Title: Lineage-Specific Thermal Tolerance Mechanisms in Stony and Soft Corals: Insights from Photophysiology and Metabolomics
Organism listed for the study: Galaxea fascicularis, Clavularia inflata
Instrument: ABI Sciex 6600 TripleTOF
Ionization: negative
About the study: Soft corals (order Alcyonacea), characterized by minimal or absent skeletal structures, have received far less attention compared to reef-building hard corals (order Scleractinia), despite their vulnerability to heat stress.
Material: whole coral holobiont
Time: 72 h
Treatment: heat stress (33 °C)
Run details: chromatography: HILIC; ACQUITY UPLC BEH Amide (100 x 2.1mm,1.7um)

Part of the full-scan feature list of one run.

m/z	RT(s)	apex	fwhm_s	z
791.522	141	8.0e5	3	-
493.426	141	7.8e5	13	-
277.108	141	6.4e5	13	-
176.035	141	6.3e5	13	-
198.078	141	5.7e5	6	-
558.286	141	5.6e5	4	-
183.103	141	7.5e6	13	1
87.020	141	7.4e6	52	-
794.608	141	6.0e6	5	1
735.534	141	4.4e6	5	-
709.517	141	2.6e6	6	1
864.622	141	2.1e6	6	1
880.618	141	2.0e6	4	-
1017.523	141	2.0e6	6	1
898.629	141	1.9e6	5	1
936.630	141	1.5e6	4	1
322.094	141	1.5e6	5	-
165.092	141	1.5e6	14	-
145.052	141	1.4e6	94	-
354.237	141	1.3e6	18	-
868.650	141	1.3e6	3	-
95.071	141	1.2e6	4	-
494.361	141	1.1e6	6	-
821.619	141	9.9e5	3	-
180.030	141	8.8e5	18	-
478.294	141	8.6e5	5	-
85.008	141	7.3e5	7	-
984.578	141	6.8e5	9	-
433.309	141	6.8e5	3	-
188.047	141	6.5e5	12	-
197.083	141	5.5e5	8	-
136.040	141	5.0e5	8	-
852.614	142	5.4e6	5	-
778.576	142	4.9e6	5	1
764.561	142	2.9e6	6	1
835.600	142	2.9e6	4	1
157.052	142	2.7e6	118	-
830.582	142	2.6e6	7	1
97.041	142	1.7e6	59	-
86.733	142	1.6e6	4	-
93.069	142	1.3e6	4	-
304.236	142	8.7e5	13	-
851.625	142	7.5e5	3	-
160.052	142	7.4e5	21	-
93.180	142	6.9e5	3	-
93.402	142	6.1e5	4	-
175.025	142	4.7e5	5	-
736.532	143	9.5e6	5	1
108.020	143	5.5e6	95	-
748.529	143	4.7e6	5	1
83.395	143	1.8e6	4	-
721.518	143	1.3e6	4	-
792.592	143	9.6e5	5	-
83.506	143	7.9e5	3	-
133.041	143	7.9e5	34	-
136.023	143	7.6e5	14	-
197.058	143	7.4e5	21	-
112.040	143	6.9e5	24	-
681.487	143	6.8e5	4	-
150.031	143	5.6e5	6	-
163.026	143	5.5e5	9	-
674.477	143	5.4e5	13	-
339.181	143	5.2e5	4	-
997.556	143	8.9e6	6	1
159.103	143	5.5e6	18	-
113.036	143	2.5e6	49	-
541.266	143	2.4e6	11	1
119.036	143	2.1e6	79	-
707.502	143	1.8e6	5	-
708.509	143	1.7e6	5	-
834.564	143	1.6e6	4	-
829.570	143	1.4e6	5	-
807.566	143	1.4e6	4	-
866.632	143	1.3e6	5	1
543.281	143	1.3e6	9	-
437.339	143	1.1e6	8	-
850.609	143	1.0e6	4	-
793.593	143	9.8e5	5	-
80.033	143	8.8e5	15	-
802.553	143	8.6e5	3	-
105.033	143	7.5e5	16	-
83.619	143	6.8e5	3	-
592.407	143	6.8e5	3	-
147.068	143	6.3e5	26	-
140.047	143	5.5e5	9	-
739.515	144	6.8e6	4	1
353.233	144	5.3e6	18	-
722.516	144	2.9e6	5	1
327.233	144	2.6e6	4	-
798.589	144	1.8e6	3	1
868.603	144	1.8e6	4	-
861.587	144	1.6e6	3	-
902.613	144	1.2e6	8	1
95.402	144	1.2e6	3	-
89.024	144	1.1e6	50	-
128.035	144	8.7e5	30	-
81.046	144	7.4e5	13	-
800.541	144	6.9e5	5	-
226.073	144	6.3e5	16	-
153.031	144	4.8e5	7	-
